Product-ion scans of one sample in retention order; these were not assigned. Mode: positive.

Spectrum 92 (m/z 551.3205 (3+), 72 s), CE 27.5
masses = [133.0864,177.1126,137.0604,155.0699,131.0699,175.0963,269.1387,195.1227,239.1487,327.2020]
heights = [100,25,13,9,8,7,7,6,6,4]

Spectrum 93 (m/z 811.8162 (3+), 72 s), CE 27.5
masses = [177.1127,239.1493,283.1755,327.2029,175.0967,221.1384,371.2288,195.1228,287.1504,331.1755]
heights = [100,37,33,29,23,19,18,17,16,16]

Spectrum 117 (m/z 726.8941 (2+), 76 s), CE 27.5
masses = [133.0864,1259.6655,1215.6395,1171.6124,497.2382,541.2635,1303.6958,453.2111,585.2909,1127.5856]
heights = [100,53,53,39,38,36,33,32,29,29]

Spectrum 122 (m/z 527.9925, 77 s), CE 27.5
masses = [91.9544,91.9487,410.2454,210.9132,244.1017,109.9925]
heights = [100,100,63,56,53,51]

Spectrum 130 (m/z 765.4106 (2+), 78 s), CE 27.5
masses = [765.4195,1507.8489,1508.8542]
heights = [100,3,1]

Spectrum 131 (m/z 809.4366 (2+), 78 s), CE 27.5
masses = [809.4462,1595.9011]
heights = [100,3]

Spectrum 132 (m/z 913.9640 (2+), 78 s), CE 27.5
masses = [1788.9852,913.9743,1787.9827,1789.9840,198.7764,198.6649]
heights = [100,65,63,21,5,3]

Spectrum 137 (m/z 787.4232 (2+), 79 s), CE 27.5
masses = [787.4329,1551.8717]
heights = [100,3]

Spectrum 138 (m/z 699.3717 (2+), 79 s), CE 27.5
masses = [699.3799,1375.7710,1376.7906]
heights = [100,4,1]

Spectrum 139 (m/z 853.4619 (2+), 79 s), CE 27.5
masses = [853.4723,1683.9546]
heights = [100,2]

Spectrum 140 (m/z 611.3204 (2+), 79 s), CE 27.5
masses = [611.3271,897.4987,897.9993,1199.6664,89.0599,133.0865,1200.6785,87.0442,591.9890]
heights = [100,8,6,5,3,2,1,1,1]

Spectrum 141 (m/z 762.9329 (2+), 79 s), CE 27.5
masses = [133.0863,1287.7145,1124.6182,1125.1206,1331.7457,1243.6898,481.2628,525.2901,437.2373,1375.7677]
heights = [100,45,44,42,41,36,34,31,30,30]

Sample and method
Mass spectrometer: Thermo Q Exactive Orbitrap
This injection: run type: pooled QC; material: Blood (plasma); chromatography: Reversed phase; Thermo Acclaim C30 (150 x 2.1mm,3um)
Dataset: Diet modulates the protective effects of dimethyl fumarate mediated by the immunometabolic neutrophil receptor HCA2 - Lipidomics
